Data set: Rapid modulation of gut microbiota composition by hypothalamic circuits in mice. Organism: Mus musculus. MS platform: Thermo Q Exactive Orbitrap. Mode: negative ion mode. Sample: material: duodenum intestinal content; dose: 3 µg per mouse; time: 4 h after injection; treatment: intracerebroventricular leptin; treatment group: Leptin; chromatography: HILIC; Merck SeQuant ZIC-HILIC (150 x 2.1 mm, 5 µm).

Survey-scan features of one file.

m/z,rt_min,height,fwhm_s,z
314.9053,12.91,1.6e5,13,-
78.9594,12.91,1.5e5,19,-
260.0886,12.91,1.1e5,39,-
207.0153,12.91,9.9e4,13,-
136.8643,12.91,9.1e4,42,-
230.9916,12.91,8.2e4,10,-
267.9527,12.91,6.2e4,48,-
119.0362,12.91,5.9e4,151,-
351.1202,12.91,5.7e4,13,-
98.9748,12.91,5.7e4,13,-
154.9294,12.91,5.2e4,29,-
304.2363,12.91,5.2e4,84,-
180.9319,12.91,5.0e4,26,-
196.8951,12.91,3.6e4,19,-
231.1355,12.91,3.4e4,23,-
308.0988,12.91,3.0e4,23,-
171.0674,12.91,2.5e4,52,-
175.0733,12.96,6.6e5,13,-
90.9805,12.96,3.7e5,26,-
301.1306,12.96,2.9e5,13,-
132.8691,12.96,2.7e5,39,-
303.0601,12.96,1.5e5,10,-
91.0138,12.96,1.2e5,39,-
232.9446,12.96,1.1e5,32,-
255.0294,12.96,1.0e5,39,-
96.9611,12.96,9.8e4,39,-
284.9158,12.96,7.9e4,13,-
88.9886,12.96,6.4e4,55,-
154.0156,12.96,6.3e4,93,-
190.0189,12.96,6.2e4,32,-
116.9299,12.96,5.8e4,29,-
112.0417,12.96,5.1e4,74,-
186.9347,12.96,4.5e4,52,-
144.0136,12.96,4.1e4,135,-
230.0072,12.96,3.8e4,26,-
163.0412,12.96,3.3e4,97,-
71.0139,13.01,2.1e5,29,-
175.0257,13.01,1.9e5,39,-
290.0993,13.01,1.6e5,10,-
189.0526,13.01,1.4e5,19,-
371.2666,13.01,1.4e5,16,-
181.9482,13.01,1.4e5,32,-
321.0877,13.01,7.1e4,61,-
233.9305,13.01,6.5e4,55,-
221.9034,13.01,3.1e4,32,-
276.1200,13.07,5.6e5,13,1
233.0782,13.07,4.9e5,19,-
91.0276,13.07,3.3e5,13,-
132.9931,13.07,3.0e5,510,-
339.1160,13.07,2.5e5,13,-
413.1792,13.07,1.2e5,23,-
196.0551,13.07,9.4e4,87,-
333.1418,13.07,8.8e4,29,-
91.0219,13.07,6.0e4,23,-
396.1375,13.07,4.3e4,19,-
132.0138,13.07,3.0e4,23,-
384.0833,13.07,2.6e4,13,-
121.0308,13.12,2.1e5,993,-
437.2514,13.12,1.3e5,19,-
363.1521,13.12,1.1e5,16,-
133.0210,13.12,1.1e5,32,-
243.1713,13.12,5.9e4,42,-
295.0896,13.12,5.5e4,16,-
269.0881,13.12,3.3e4,19,-
136.0295,13.12,3.2e4,19,-
311.2228,13.12,2.7e4,19,-
268.0785,13.18,1.9e5,19,-
428.2883,13.18,1.3e5,16,-
174.0418,13.18,6.7e4,199,-
118.0241,13.18,6.5e4,113,-
158.0470,13.18,5.5e4,93,-
107.9951,13.18,5.2e4,23,-
137.0256,13.18,5.1e4,29,-
178.0520,13.18,4.8e4,80,-
173.0830,13.18,3.4e4,71,-
199.0729,13.18,3.2e4,48,-
139.0049,13.18,2.7e4,13,-
246.1095,13.23,8.5e5,13,-
309.1052,13.23,3.6e5,13,-
434.1891,13.23,4.6e4,23,-
153.0317,13.23,3.2e4,74,-
146.9671,13.28,7.9e5,19,-
202.0841,13.28,3.7e5,13,-
68.9958,13.28,3.3e5,19,-
317.1104,13.28,2.5e5,13,-
248.9221,13.28,1.8e5,39,-
129.9770,13.28,1.6e5,26,-
306.1310,13.28,1.4e5,13,-
169.0516,13.28,1.2e5,90,-
334.1256,13.28,1.1e5,13,-
373.2094,13.28,8.3e4,16,-
143.0362,13.28,3.6e4,58,-
159.9731,13.28,3.2e4,32,-
158.0582,13.34,4.1e5,189,-
258.0382,13.34,3.0e5,10,-
390.1630,13.34,1.5e5,13,-
289.1152,13.34,1.4e5,19,-
289.0676,13.34,7.2e4,119,-
217.1199,13.34,5.4e4,132,-
130.0634,13.39,1.0e5,93,-
182.9972,13.39,1.0e5,138,-
132.0679,13.39,6.5e4,231,-
222.0270,13.39,6.2e4,161,-
173.0577,13.39,5.4e4,161,-
194.9251,13.39,3.4e4,119,-
154.0521,13.39,3.3e4,39,-
227.1040,13.39,2.5e4,39,-
157.0518,13.39,2.5e4,19,-
273.0201,13.44,4.4e5,26,-
319.0911,13.44,2.4e5,19,-
317.0103,13.44,1.1e5,13,-
577.3109,13.44,5.8e4,13,-
91.0974,13.44,3.5e4,55,-
90.9811,13.50,4.0e5,45,-
370.0887,13.50,2.7e5,19,-
354.0729,13.50,2.6e5,19,-
333.0592,13.50,2.1e5,13,-
292.0720,13.50,1.8e5,19,-
78.9583,13.50,1.2e5,10,-
627.1933,13.50,8.0e4,13,-
294.0693,13.50,6.9e4,13,-
386.0335,13.55,7.0e5,13,-
296.9817,13.55,6.5e4,61,-
138.9861,13.60,6.3e4,19,-
288.0837,13.60,5.8e4,32,-
363.1520,13.60,5.4e4,13,-
606.0741,13.66,6.5e5,16,1
202.0842,13.66,4.2e5,10,-
232.0943,13.66,3.5e5,13,-
262.1043,13.66,3.3e5,13,-
303.1309,13.66,1.7e5,16,-
290.0991,13.66,1.6e5,13,-
418.1580,13.66,1.1e5,13,-
90.9947,13.66,1.1e5,77,-
420.1738,13.66,8.0e4,10,-
454.3034,13.66,7.0e4,16,-
467.3014,13.66,5.2e4,180,-
113.0500,13.66,5.0e4,84,-
477.1956,13.66,4.3e4,26,-
273.1202,13.71,5.4e5,13,-
175.0258,13.71,1.6e5,58,-
232.9317,13.71,1.4e5,61,-
360.1528,13.71,6.4e4,19,-
103.0048,13.71,6.3e4,122,-
112.0418,13.71,4.3e4,23,-
259.1045,13.76,7.5e5,13,-
218.0787,13.76,6.9e5,13,-
322.1004,13.76,2.6e5,13,-
322.0448,13.76,1.7e5,19,-
83.0256,13.76,1.3e5,64,-
96.0099,13.76,6.5e4,61,-
346.1374,13.76,6.0e4,29,-
171.0673,13.76,4.2e4,61,-
190.0190,13.76,2.9e4,26,-
450.2859,13.76,2.4e4,19,-
319.1262,13.82,1.2e5,19,-
333.1419,13.82,5.3e4,42,-
435.2365,13.82,4.7e4,23,-
327.0942,13.82,4.5e4,42,-
68.9958,13.87,3.5e5,29,-
289.1154,13.87,1.3e5,13,-
140.0132,13.87,1.1e5,61,-
243.0624,13.87,4.6e4,115,-
91.0278,13.92,4.1e5,52,-
295.0895,13.92,3.9e5,10,-
188.0687,13.92,2.5e5,13,-
91.0128,13.92,1.3e5,61,-
159.9664,13.92,6.5e4,51,-
165.0568,13.92,4.3e4,61,-
118.0061,13.92,3.3e4,52,-
121.0056,13.92,2.9e4,39,-
277.1225,13.92,2.7e4,32,-
301.1304,13.98,3.3e5,13,-
292.1149,13.98,2.7e5,16,-
417.1742,13.98,1.0e5,23,-
248.0778,13.98,1.0e5,55,-
534.2158,13.98,8.4e4,13,-
233.9304,13.98,5.4e4,58,-
267.9529,13.98,5.1e4,55,-
183.0052,13.98,4.8e4,71,-
114.9911,13.98,4.5e4,39,-
140.0477,13.98,3.9e4,39,-
138.0322,13.98,3.1e4,32,-
233.9360,13.98,3.0e4,45,-
220.9625,13.98,2.7e4,32,-
245.0890,14.03,2.8e5,13,-
423.2361,14.03,2.1e5,13,-
164.9581,14.03,1.7e5,55,-
433.1688,14.03,1.5e5,16,-
401.1794,14.03,7.3e4,16,-
203.0834,14.03,4.5e4,113,-
82.9546,14.03,4.3e4,51,-
162.0572,14.03,3.9e4,35,-
73.9707,14.03,3.6e4,67,-
162.9836,14.03,3.5e4,35,-
241.1195,14.03,3.1e4,19,-
69.0094,14.03,2.7e4,39,-
349.1369,14.09,2.0e5,16,-
155.0474,14.09,1.9e5,87,-
357.2508,14.09,1.7e5,19,-
